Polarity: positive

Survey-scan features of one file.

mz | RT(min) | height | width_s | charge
159.970 | 8.92 | 1.4e1 | 4 | -
112.958 | 8.93 | 1.4e1 | 4 | -
147.975 | 8.93 | 6.1e0 | 5 | -
169.976 | 8.94 | 1.7e1 | 4 | -
100.510 | 8.96 | 1.6e1 | 7 | -
102.505 | 8.96 | 3.0e0 | 4 | -
101.511 | 8.96 | 6.1e0 | 4 | -
184.985 | 8.98 | 1.9e1 | 4 | -
145.958 | 8.98 | 6.8e0 | 5 | -
158.008 | 8.99 | 2.2e1 | 4 | -
111.521 | 8.99 | 1.3e1 | 12 | -
101.066 | 8.99 | 5.4e0 | 7 | -
139.992 | 9.00 | 2.0e1 | 6 | -
149.961 | 9.00 | 5.3e0 | 6 | -
275.880 | 9.00 | 4.1e0 | 3 | -
101.008 | 9.01 | 5.1e0 | 3 | -
121.067 | 9.01 | 3.5e1 | 7 | -
790.385 | 9.01 | 1.1e1 | 4 | -
106.078 | 9.01 | 8.1e0 | 5 | -
321.046 | 9.01 | 8.1e0 | 5 | -
112.523 | 9.01 | 7.1e0 | 4 | -
138.995 | 9.01 | 4.1e0 | 3 | -
165.983 | 9.02 | 7.1e0 | 2 | -
827.283 | 9.02 | 6.1e0 | 3 | -
468.235 | 9.02 | 3.0e0 | 2 | -
826.283 | 9.02 | 3.0e0 | 4 | -
466.238 | 9.03 | 2.4e1 | 7 | -
488.266 | 9.03 | 1.5e1 | 5 | -
131.972 | 9.03 | 3.0e0 | 5 | -
111.987 | 9.05 | 2.4e1 | 32 | -
410.170 | 9.05 | 1.7e1 | 6 | -
169.982 | 9.05 | 1.7e1 | 7 | -
482.131 | 9.05 | 4.1e0 | 3 | -
122.070 | 9.06 | 4.1e0 | 5 | -
108.965 | 9.06 | 3.0e0 | 5 | -
474.259 | 9.07 | 3.5e1 | 6 | -
499.140 | 9.07 | 2.0e0 | 6 | -
113.017 | 9.07 | 9.0e0 | 5 | -
117.936 | 9.07 | 7.1e0 | 4 | -
102.130 | 9.07 | 4.6e0 | 5 | -
182.988 | 9.08 | 2.2e1 | 4 | -
170.986 | 9.08 | 3.0e0 | 5 | -
241.889 | 9.09 | 1.8e1 | 12 | -
143.964 | 9.09 | 1.2e1 | 4 | -
114.971 | 9.09 | 9.1e0 | 6 | -
102.015 | 9.09 | 5.1e0 | 8 | -
184.990 | 9.10 | 1.5e1 | 7 | -
130.010 | 9.10 | 1.1e1 | 4 | -
488.259 | 9.10 | 9.1e0 | 5 | -
124.960 | 9.11 | 5.4e0 | 5 | -
101.075 | 9.11 | 5.1e0 | 3 | -
321.899 | 9.11 | 2.0e0 | 5 | -
112.523 | 9.12 | 9.1e0 | 5 | -
129.061 | 9.12 | 4.1e0 | 8 | -
433.248 | 9.12 | 3.0e1 | 12 | -
323.045 | 9.12 | 7.1e0 | 4 | -
116.973 | 9.12 | 4.1e0 | 6 | -
115.969 | 9.13 | 1.4e1 | 5 | -
386.980 | 9.13 | 3.0e0 | 6 | -
419.234 | 9.14 | 2.5e1 | 5 | -
158.005 | 9.16 | 1.5e1 | 12 | -
114.966 | 9.16 | 9.1e0 | 5 | -
101.071 | 9.16 | 9.1e0 | 3 | -
100.009 | 9.16 | 5.1e0 | 7 | -
101.969 | 9.16 | 3.0e0 | 5 | -
419.224 | 9.17 | 2.5e1 | 5 | -
113.016 | 9.17 | 7.1e0 | 7 | -
140.954 | 9.17 | 4.1e0 | 3 | -
112.961 | 9.18 | 1.2e1 | 4 | -
138.983 | 9.18 | 8.1e0 | 5 | -
366.041 | 9.18 | 7.1e0 | 5 | -
126.976 | 9.18 | 3.7e0 | 5 | -
369.174 | 9.19 | 9.1e0 | 4 | -
125.967 | 9.20 | 4.9e0 | 9 | -
474.263 | 9.21 | 2.3e1 | 4 | -
159.969 | 9.21 | 1.3e1 | 4 | -
112.519 | 9.21 | 1.0e1 | 4 | -
487.110 | 9.21 | 7.4e0 | 3 | -
102.089 | 9.21 | 5.1e0 | 4 | -
254.914 | 9.22 | 2.0e0 | 5 | -
100.512 | 9.23 | 2.2e1 | 5 | -
184.987 | 9.23 | 1.5e1 | 3 | -
486.107 | 9.23 | 1.3e1 | 4 | -
420.231 | 9.23 | 4.1e0 | 5 | -
115.967 | 9.24 | 2.1e1 | 6 | -
139.993 | 9.24 | 2.0e1 | 11 | -
182.980 | 9.24 | 1.6e1 | 8 | -
474.248 | 9.25 | 3.0e1 | 6 | -
158.007 | 9.25 | 1.2e1 | 5 | -
121.068 | 9.26 | 1.5e1 | 5 | -
129.952 | 9.26 | 3.0e0 | 5 | -
419.228 | 9.27 | 2.1e1 | 3 | -
111.524 | 9.27 | 1.2e1 | 6 | -
113.021 | 9.27 | 8.9e0 | 6 | -
117.960 | 9.27 | 8.1e0 | 4 | -
101.073 | 9.27 | 7.1e0 | 5 | -
100.010 | 9.28 | 7.1e0 | 5 | -
101.504 | 9.28 | 2.0e0 | 6 | -
102.011 | 9.29 | 7.5e0 | 4 | -
110.523 | 9.30 | 6.1e0 | 4 | -
